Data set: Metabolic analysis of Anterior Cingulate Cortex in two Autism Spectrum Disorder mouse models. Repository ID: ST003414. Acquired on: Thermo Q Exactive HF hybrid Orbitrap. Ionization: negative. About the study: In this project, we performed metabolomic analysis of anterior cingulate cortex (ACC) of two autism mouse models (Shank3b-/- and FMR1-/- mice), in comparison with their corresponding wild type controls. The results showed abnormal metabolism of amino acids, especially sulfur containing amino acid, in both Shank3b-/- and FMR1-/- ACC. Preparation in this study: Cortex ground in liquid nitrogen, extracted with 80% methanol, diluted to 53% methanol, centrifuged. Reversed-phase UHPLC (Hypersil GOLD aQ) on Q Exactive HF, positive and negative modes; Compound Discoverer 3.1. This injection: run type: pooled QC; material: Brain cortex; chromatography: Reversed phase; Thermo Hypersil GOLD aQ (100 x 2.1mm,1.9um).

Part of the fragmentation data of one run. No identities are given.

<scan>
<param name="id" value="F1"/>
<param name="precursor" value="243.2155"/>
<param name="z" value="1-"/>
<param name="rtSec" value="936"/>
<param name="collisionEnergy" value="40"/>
<Mz>141.9290 142.9252 199.8514 227.1840 243.2162</Mz>
<RelativeIntensity>286 463 70 123 1000</RelativeIntensity>
</scan>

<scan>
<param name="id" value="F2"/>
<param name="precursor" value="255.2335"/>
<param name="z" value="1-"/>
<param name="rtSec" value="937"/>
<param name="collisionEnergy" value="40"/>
<Mz>63.8078 255.2337</Mz>
<RelativeIntensity>11 1000</RelativeIntensity>
</scan>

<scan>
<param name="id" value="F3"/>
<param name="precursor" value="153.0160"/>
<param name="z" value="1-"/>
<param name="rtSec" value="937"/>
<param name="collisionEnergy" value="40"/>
<Mz>78.9590 133.0096 134.0086 153.0162</Mz>
<RelativeIntensity>59 1000 34 160</RelativeIntensity>
</scan>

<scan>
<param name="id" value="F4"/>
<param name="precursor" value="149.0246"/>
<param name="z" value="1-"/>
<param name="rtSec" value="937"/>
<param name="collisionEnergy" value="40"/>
<Mz>68.5164 74.9909 111.7765</Mz>
<RelativeIntensity>548 1000 596</RelativeIntensity>
</scan>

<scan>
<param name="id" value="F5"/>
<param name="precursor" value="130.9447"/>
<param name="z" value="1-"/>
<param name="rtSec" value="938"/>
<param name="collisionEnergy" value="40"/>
<Mz>59.9522 100.9336 115.9210</Mz>
<RelativeIntensity>46 70 1000</RelativeIntensity>
</scan>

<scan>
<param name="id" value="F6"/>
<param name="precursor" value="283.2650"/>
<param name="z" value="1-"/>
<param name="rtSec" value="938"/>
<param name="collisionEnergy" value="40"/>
<Mz>283.1696 283.2650 283.3219 283.3389</Mz>
<RelativeIntensity>9 1000 6 13</RelativeIntensity>
</scan>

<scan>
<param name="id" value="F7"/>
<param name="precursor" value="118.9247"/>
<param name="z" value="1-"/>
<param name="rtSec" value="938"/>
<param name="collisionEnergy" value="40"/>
<Mz>99.9259 101.9245 118.9246</Mz>
<RelativeIntensity>22 22 1000</RelativeIntensity>
</scan>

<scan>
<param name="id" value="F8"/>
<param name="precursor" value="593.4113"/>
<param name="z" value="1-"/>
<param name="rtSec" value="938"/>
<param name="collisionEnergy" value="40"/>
<Mz>100.1152 119.0425 291.3146 292.0907 302.2755 302.3113 503.1134 515.7394 553.7435 579.3851</Mz>
<RelativeIntensity>476 469 460 493 1000 795 462 521 558 539</RelativeIntensity>
</scan>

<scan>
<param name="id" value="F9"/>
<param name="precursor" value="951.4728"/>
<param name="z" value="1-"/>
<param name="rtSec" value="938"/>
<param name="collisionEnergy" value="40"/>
<Mz>69.9182 78.9595 281.1691 283.2664 302.2869 474.0494 951.4745</Mz>
<RelativeIntensity>218 1000 209 347 976 206 631</RelativeIntensity>
</scan>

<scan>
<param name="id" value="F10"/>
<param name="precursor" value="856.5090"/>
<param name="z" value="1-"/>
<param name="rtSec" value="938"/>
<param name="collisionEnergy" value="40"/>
<Mz>78.9594 135.8827 152.9963 156.1407 283.2639 419.2596 546.2831 856.5071</Mz>
<RelativeIntensity>1000 200 594 186 590 308 247 648</RelativeIntensity>
</scan>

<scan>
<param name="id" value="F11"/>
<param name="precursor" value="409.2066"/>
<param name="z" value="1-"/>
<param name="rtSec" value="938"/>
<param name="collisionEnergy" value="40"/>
<Mz>78.9596 92.0839 99.9261 115.9210 116.9287 152.9960 302.2945 409.2054</Mz>
<RelativeIntensity>105 65 465 310 690 118 141 1000</RelativeIntensity>
</scan>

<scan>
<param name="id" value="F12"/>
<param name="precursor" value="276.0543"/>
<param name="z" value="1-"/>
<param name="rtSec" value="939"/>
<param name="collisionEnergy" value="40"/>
<Mz>130.0175 131.0142 145.0292 153.9237 224.9460 276.0550</Mz>
<RelativeIntensity>1000 977 351 207 269 496</RelativeIntensity>
</scan>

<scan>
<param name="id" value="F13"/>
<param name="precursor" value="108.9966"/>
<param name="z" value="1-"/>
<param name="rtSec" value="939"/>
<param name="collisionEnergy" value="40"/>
<Mz>60.9754 76.9703 86.9318 90.9862 94.9809 108.9965</Mz>
<RelativeIntensity>55 1000 33 71 243 297</RelativeIntensity>
</scan>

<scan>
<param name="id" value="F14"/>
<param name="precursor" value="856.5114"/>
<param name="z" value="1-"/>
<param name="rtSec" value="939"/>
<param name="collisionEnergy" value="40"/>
<Mz>78.9592 127.9152 152.9960 201.1311 283.2638 302.2845 502.2317 698.4136 856.5098</Mz>
<RelativeIntensity>1000 158 864 165 696 756 200 209 805</RelativeIntensity>
</scan>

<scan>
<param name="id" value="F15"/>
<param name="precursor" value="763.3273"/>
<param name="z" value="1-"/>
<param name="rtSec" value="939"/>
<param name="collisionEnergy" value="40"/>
<Mz>143.9494 252.0300 274.8818 302.2994 501.0944 519.1038</Mz>
<RelativeIntensity>89 94 1000 394 478 276</RelativeIntensity>
</scan>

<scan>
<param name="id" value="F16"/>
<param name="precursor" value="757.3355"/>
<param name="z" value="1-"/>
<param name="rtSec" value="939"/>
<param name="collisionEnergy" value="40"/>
<Mz>78.9594 115.9212 130.9446 302.3063 333.3788 378.1192 402.3660</Mz>
<RelativeIntensity>127 1000 340 438 151 157 141</RelativeIntensity>
</scan>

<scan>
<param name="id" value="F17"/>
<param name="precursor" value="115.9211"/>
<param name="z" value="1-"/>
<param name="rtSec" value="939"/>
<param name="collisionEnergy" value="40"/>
<Mz>99.9261 115.9210</Mz>
<RelativeIntensity>395 1000</RelativeIntensity>
</scan>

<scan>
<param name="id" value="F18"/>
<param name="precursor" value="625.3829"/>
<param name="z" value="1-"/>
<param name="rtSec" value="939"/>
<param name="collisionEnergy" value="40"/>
<Mz>210.9564 363.1499 365.1292 381.1602 625.3823</Mz>
<RelativeIntensity>66 351 75 1000 193</RelativeIntensity>
</scan>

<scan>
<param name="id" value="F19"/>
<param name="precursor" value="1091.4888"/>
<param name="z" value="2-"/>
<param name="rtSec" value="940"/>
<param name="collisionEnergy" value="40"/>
<Mz>198.8263 230.2252 290.0895 313.5148 347.4230 637.1038 801.8457 1091.4790 1891.9067 1892.8413 1893.8578</Mz>
<RelativeIntensity>76 73 515 83 76 88 87 1000 107 149 103</RelativeIntensity>
</scan>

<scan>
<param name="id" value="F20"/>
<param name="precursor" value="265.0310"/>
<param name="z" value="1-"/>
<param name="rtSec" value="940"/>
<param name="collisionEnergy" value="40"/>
<Mz>59.0138 96.9612 131.0146 132.0147 133.0095 221.0238 265.0313</Mz>
<RelativeIntensity>103 162 162 115 1000 270 362</RelativeIntensity>
</scan>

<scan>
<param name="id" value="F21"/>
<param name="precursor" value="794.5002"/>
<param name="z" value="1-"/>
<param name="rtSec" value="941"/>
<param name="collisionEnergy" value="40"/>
<Mz>78.9590 125.0732 204.9241 255.2333 256.2370 287.3364 295.8947 302.2854 625.3015 780.0268 794.5032</Mz>
<RelativeIntensity>932 337 323 1000 339 342 311 351 371 367 373</RelativeIntensity>
</scan>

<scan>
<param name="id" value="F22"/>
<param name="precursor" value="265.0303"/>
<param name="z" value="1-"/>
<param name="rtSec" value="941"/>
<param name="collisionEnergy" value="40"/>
<Mz>96.9604 131.0143 133.0095 221.0239 265.0324</Mz>
<RelativeIntensity>192 158 1000 155 255</RelativeIntensity>
</scan>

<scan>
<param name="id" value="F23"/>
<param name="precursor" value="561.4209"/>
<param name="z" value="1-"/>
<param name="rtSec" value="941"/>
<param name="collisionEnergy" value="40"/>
<Mz>70.9480 137.8254 164.8087 243.2142 302.2808 311.9999 355.0093 561.4202</Mz>
<RelativeIntensity>108 105 121 156 224 122 140 1000</RelativeIntensity>
</scan>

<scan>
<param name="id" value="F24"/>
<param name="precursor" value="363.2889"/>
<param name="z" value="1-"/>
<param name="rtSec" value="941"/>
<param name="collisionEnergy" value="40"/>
<Mz>149.1273 235.9702 255.8931 292.2772 309.2801 329.2457 349.2714 361.2373</Mz>
<RelativeIntensity>243 240 181 229 1000 312 357 575</RelativeIntensity>
</scan>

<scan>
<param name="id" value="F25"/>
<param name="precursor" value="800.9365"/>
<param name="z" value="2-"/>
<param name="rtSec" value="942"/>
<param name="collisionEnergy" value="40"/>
<Mz>143.4003 255.2995 274.8806 302.2958 637.8795 689.8774 1542.8575 1543.8275</Mz>
<RelativeIntensity>211 241 271 1000 229 220 349 283</RelativeIntensity>
</scan>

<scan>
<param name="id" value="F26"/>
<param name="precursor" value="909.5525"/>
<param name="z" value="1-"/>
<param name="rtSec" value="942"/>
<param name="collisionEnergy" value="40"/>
<Mz>78.9592 96.9507 201.0816 216.9211 241.0099 283.2641 302.3090 447.7783 472.3026 535.4229 909.5449</Mz>
<RelativeIntensity>782 418 434 401 448 448 1000 540 447 472 611</RelativeIntensity>
</scan>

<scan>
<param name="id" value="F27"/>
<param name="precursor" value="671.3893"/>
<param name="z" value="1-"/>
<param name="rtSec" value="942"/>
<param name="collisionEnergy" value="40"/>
<Mz>50.0162 71.9786 271.0231 302.3091 323.9096 363.1523 381.1605 596.6002</Mz>
<RelativeIntensity>307 271 308 595 331 401 1000 352</RelativeIntensity>
</scan>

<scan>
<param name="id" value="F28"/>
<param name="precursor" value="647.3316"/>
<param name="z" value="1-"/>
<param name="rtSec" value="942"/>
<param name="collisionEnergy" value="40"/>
<Mz>117.9981 255.2322 302.2872 524.4457 579.4393 647.3372</Mz>
<RelativeIntensity>188 249 532 207 211 1000</RelativeIntensity>
</scan>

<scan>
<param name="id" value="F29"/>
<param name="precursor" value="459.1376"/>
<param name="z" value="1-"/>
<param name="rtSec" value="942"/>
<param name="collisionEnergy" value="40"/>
<Mz>87.9589 125.1569 214.9141 423.1136 459.1368</Mz>
<RelativeIntensity>145 143 217 199 1000</RelativeIntensity>
</scan>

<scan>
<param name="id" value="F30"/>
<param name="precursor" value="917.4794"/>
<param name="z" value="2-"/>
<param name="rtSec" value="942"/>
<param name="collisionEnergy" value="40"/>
<Mz>126.0564 138.0562 142.0514 150.0561 154.0518 168.0673 170.0465 180.0666 218.2529 229.3641 290.0890 291.0935 302.2783 302.3166 308.2978 581.1798 894.9836 917.4780 1542.8572 1543.8660 1544.8683 1545.8782</Mz>
<RelativeIntensity>49 39 39 17 56 23 18 16 11 14 281 41 34 21 17 24 18 1000 23 120 105 70</RelativeIntensity>
</scan>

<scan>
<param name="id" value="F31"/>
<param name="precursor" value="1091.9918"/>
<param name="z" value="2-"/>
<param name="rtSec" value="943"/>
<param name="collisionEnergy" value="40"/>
<Mz>150.7688 290.0891 302.3077 370.3337 638.1035 678.2581 758.3185 1091.9855 1141.2970 1893.8701</Mz>
<RelativeIntensity>73 459 224 74 90 79 72 1000 83 175</RelativeIntensity>
</scan>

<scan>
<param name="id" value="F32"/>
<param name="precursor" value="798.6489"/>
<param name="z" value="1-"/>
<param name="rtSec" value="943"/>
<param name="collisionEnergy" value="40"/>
<Mz>59.0141 71.0138 89.0246 119.0357 158.1897 292.8371 302.2724 302.3102 618.5766 798.6558</Mz>
<RelativeIntensity>1000 612 956 312 337 314 670 713 665 680</RelativeIntensity>
</scan>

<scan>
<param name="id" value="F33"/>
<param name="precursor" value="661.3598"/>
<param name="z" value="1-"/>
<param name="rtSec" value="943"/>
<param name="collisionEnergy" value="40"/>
<Mz>144.0999 176.1301 184.1845 293.8598 296.3043 299.7390 302.3000 308.3232 334.9468 549.1734 590.0845</Mz>
<RelativeIntensity>280 276 303 274 296 272 1000 281 369 355 310</RelativeIntensity>
</scan>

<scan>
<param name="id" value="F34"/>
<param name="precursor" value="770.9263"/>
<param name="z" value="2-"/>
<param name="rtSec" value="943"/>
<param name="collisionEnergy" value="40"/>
<Mz>113.0248 116.9283 117.9278 121.5597 152.9961 194.0966 213.8005 255.2343 256.2383 257.2881 269.6720 281.2502 290.0882 308.2974 309.2793 436.3680 438.1457 718.7806 800.8264 835.2764 892.8077</Mz>
<RelativeIntensity>419 544 319 328 391 335 354 790 496 324 340 1000 524 571 737 397 415 401 403 603 371</RelativeIntensity>
</scan>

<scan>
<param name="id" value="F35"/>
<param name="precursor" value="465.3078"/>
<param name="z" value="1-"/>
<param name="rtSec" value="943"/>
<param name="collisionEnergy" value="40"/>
<Mz>59.0139 75.2582 109.0581 131.0067 173.7175</Mz>
<RelativeIntensity>1000 329 327 301 352</RelativeIntensity>
</scan>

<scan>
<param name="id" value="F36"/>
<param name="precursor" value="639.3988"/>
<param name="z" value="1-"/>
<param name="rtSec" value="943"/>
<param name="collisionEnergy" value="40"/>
<Mz>224.9722 363.1491 379.1463 395.1755 395.2343 639.3995</Mz>
<RelativeIntensity>42 316 72 1000 52 286</RelativeIntensity>
</scan>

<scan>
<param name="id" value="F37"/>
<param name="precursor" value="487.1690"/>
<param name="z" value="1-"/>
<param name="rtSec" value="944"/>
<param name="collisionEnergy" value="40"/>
<Mz>52.8929 125.0373 242.9459 245.0722 302.2785 302.3126 344.3760 455.1433 487.1707</Mz>
<RelativeIntensity>78 97 206 91 193 118 95 151 1000</RelativeIntensity>
</scan>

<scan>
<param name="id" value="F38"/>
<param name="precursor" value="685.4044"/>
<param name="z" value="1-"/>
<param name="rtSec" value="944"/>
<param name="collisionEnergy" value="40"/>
<Mz>210.9565 363.1496 365.1280 381.1042 381.1601 423.1154 441.1243 625.2757 625.3829</Mz>
<RelativeIntensity>53 364 53 31 1000 50 39 34 520</RelativeIntensity>
</scan>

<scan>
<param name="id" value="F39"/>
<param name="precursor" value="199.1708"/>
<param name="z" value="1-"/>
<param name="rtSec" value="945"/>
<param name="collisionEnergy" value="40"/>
<Mz>99.9260 199.1711</Mz>
<RelativeIntensity>80 1000</RelativeIntensity>
</scan>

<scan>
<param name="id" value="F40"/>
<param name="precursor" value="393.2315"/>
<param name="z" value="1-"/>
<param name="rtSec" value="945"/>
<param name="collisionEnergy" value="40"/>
<Mz>96.9603 145.9660 149.0092 302.3062 361.2044 379.2149</Mz>
<RelativeIntensity>774 247 1000 692 243 746</RelativeIntensity>
</scan>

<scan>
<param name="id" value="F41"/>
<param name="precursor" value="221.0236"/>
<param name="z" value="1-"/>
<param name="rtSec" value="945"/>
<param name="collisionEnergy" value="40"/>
<Mz>56.8928 70.1028 87.0063 89.0027 170.1074 177.0169 203.0121 215.9890 221.0238</Mz>
<RelativeIntensity>19 18 29 93 20 32 22 20 1000</RelativeIntensity>
</scan>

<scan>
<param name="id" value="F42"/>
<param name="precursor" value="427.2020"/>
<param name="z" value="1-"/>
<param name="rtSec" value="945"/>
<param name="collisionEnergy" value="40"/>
<Mz>115.9210 168.9637 182.9790 208.7712 263.0830 302.3003 337.7168 363.1477 390.8694 395.1743 411.1673 427.2028</Mz>
<RelativeIntensity>52 531 1000 43 50 56 44 71 43 267 75 251</RelativeIntensity>
</scan>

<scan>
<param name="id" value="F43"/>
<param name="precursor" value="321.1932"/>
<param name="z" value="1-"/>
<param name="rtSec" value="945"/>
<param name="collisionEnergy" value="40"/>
<Mz>70.9338 74.9905 76.9703 94.9809 150.9887 162.8905 255.7960 303.1828 305.1599 321.1928</Mz>
<RelativeIntensity>38 42 479 110 70 39 47 440 48 1000</RelativeIntensity>
</scan>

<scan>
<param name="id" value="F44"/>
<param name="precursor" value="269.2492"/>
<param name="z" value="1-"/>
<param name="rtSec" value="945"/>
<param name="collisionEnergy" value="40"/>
<Mz>124.0414 125.9194 269.2501</Mz>
<RelativeIntensity>85 88 1000</RelativeIntensity>
</scan>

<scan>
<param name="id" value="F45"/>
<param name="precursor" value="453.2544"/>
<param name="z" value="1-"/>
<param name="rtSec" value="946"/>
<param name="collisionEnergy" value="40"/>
<Mz>59.0140 69.3123 127.4849 302.2815</Mz>
<RelativeIntensity>454 195 248 1000</RelativeIntensity>
</scan>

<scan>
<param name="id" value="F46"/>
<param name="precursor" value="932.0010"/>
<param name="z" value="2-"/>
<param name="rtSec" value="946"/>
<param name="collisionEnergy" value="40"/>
<Mz>152.9963 185.0883 186.2099 193.4884 241.0124 279.2549 283.2643 290.0910 302.2785 302.3206 918.9438 931.9969 1573.8633</Mz>
<RelativeIntensity>137 135 127 115 149 133 195 369 519 273 128 1000 176</RelativeIntensity>
</scan>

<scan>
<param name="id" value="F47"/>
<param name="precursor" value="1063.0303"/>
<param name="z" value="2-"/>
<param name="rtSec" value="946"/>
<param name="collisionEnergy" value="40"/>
<Mz>166.6111 168.4712 192.1267 209.0179 228.3125 230.8207 239.8301 246.3380 290.0886 574.1171 657.9414 826.8647 917.4823 917.9763 1161.6790 1544.8796 1545.9082</Mz>
<RelativeIntensity>267 270 264 281 313 282 329 271 1000 274 340 358 712 926 326 767 361</RelativeIntensity>
</scan>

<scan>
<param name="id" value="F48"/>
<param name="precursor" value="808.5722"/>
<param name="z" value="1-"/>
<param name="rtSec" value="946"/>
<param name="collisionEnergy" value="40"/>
<Mz>78.9593 86.8620 101.9204 125.0015 136.1524 149.1361 255.2337 302.2895 419.2568 655.5985 673.4755 779.4665</Mz>
<RelativeIntensity>447 110 119 165 107 119 1000 440 218 145 182 135</RelativeIntensity>
</scan>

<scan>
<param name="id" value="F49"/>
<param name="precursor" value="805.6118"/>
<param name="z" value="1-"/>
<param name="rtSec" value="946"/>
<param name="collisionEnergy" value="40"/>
<Mz>78.9593 95.9801 96.9698 125.0014 183.7761 255.2334 256.2361 298.0368 302.2763 308.7765 345.0325 486.1241 644.5019 693.9603 731.5689</Mz>
<RelativeIntensity>1000 128 135 171 120 358 194 150 375 131 127 121 426 124 208</RelativeIntensity>
</scan>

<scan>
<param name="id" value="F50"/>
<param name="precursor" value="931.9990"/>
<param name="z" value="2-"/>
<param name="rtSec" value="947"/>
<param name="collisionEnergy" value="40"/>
<Mz>132.8909 152.9964 236.2649 238.1540 283.2638 290.0872 302.3073 371.2948 379.6830 608.9386 858.5361 931.9971</Mz>
<RelativeIntensity>146 207 163 163 227 357 457 158 152 190 182 1000</RelativeIntensity>
</scan>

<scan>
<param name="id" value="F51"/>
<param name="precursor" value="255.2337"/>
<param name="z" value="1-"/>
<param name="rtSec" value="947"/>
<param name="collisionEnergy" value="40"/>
<Mz>255.1684 255.2337 255.3159</Mz>
<RelativeIntensity>14 1000 7</RelativeIntensity>
</scan>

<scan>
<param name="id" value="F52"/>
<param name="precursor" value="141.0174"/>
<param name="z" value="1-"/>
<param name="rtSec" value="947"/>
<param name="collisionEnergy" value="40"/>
<Mz>59.0140 87.7052 104.2893 114.2976</Mz>
<RelativeIntensity>1000 201 153 174</RelativeIntensity>
</scan>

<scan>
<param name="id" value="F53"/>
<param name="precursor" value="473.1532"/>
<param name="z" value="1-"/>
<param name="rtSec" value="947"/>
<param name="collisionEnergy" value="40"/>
<Mz>60.0634 172.9538 196.2340 228.9306 270.9240 405.3195 423.1166 441.1258 455.1393 459.1396 473.1526</Mz>
<RelativeIntensity>70 78 65 144 87 63 107 113 100 81 1000</RelativeIntensity>
</scan>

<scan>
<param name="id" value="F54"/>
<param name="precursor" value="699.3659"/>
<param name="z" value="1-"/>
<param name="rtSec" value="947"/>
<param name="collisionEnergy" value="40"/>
<Mz>395.1750 423.1174 538.0709 639.3982 699.3667</Mz>
<RelativeIntensity>342 289 113 175 1000</RelativeIntensity>
</scan>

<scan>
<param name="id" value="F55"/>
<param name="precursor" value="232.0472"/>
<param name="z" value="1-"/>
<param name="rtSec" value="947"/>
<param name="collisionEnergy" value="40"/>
<Mz>59.0140 143.9250 195.0200 232.0471</Mz>
<RelativeIntensity>660 131 90 1000</RelativeIntensity>
</scan>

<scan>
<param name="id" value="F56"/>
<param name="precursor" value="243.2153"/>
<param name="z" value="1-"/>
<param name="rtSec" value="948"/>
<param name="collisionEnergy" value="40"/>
<Mz>50.9723 129.9010 141.9287 142.9251 186.8484 227.1847 243.2156</Mz>
<RelativeIntensity>66 85 227 304 78 88 1000</RelativeIntensity>
</scan>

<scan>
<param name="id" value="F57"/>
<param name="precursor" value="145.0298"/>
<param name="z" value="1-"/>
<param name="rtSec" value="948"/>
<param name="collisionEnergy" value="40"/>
<Mz>50.0882 54.7871 55.7216 64.4068 75.8639 90.2084 96.8710 113.3873 126.9310 145.0296</Mz>
<RelativeIntensity>549 548 543 557 536 567 572 562 650 1000</RelativeIntensity>
</scan>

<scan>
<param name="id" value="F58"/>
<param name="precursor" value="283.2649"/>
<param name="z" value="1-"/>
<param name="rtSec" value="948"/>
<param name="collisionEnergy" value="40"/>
<Mz>199.8520 283.2650</Mz>
<RelativeIntensity>6 1000</RelativeIntensity>
</scan>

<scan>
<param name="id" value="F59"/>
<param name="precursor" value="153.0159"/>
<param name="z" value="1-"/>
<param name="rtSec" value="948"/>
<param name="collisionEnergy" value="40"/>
<Mz>78.9592 89.0023 133.0097 134.0093 153.0165</Mz>
<RelativeIntensity>45 34 1000 34 211</RelativeIntensity>
</scan>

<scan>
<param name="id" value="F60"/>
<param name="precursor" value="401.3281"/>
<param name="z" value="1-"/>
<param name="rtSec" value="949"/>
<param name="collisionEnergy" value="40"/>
<Mz>62.2561 75.7617 164.1020 198.4322 198.8204 217.1146</Mz>
<RelativeIntensity>927 908 924 747 793 1000</RelativeIntensity>
</scan>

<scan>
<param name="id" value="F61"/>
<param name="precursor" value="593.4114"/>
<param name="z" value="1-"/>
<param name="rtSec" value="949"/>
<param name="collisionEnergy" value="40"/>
<Mz>50.0496 89.0049 302.2771 534.7086</Mz>
<RelativeIntensity>369 384 1000 359</RelativeIntensity>
</scan>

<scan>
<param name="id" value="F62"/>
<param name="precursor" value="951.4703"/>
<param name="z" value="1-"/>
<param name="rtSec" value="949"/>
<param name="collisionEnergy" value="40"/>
<Mz>78.9592 96.9684 283.2636 300.6788 302.2829 516.5834 520.2234 554.2065 951.4693</Mz>
<RelativeIntensity>1000 126 451 144 452 155 136 195 792</RelativeIntensity>
</scan>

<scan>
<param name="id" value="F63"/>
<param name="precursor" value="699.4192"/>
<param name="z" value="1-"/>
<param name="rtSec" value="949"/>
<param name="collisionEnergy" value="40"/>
<Mz>73.0015 78.9591 152.8894 382.9273 395.1773 423.1180 455.1396 636.9821 639.3962</Mz>
<RelativeIntensity>409 539 476 489 1000 737 835 430 678</RelativeIntensity>
</scan>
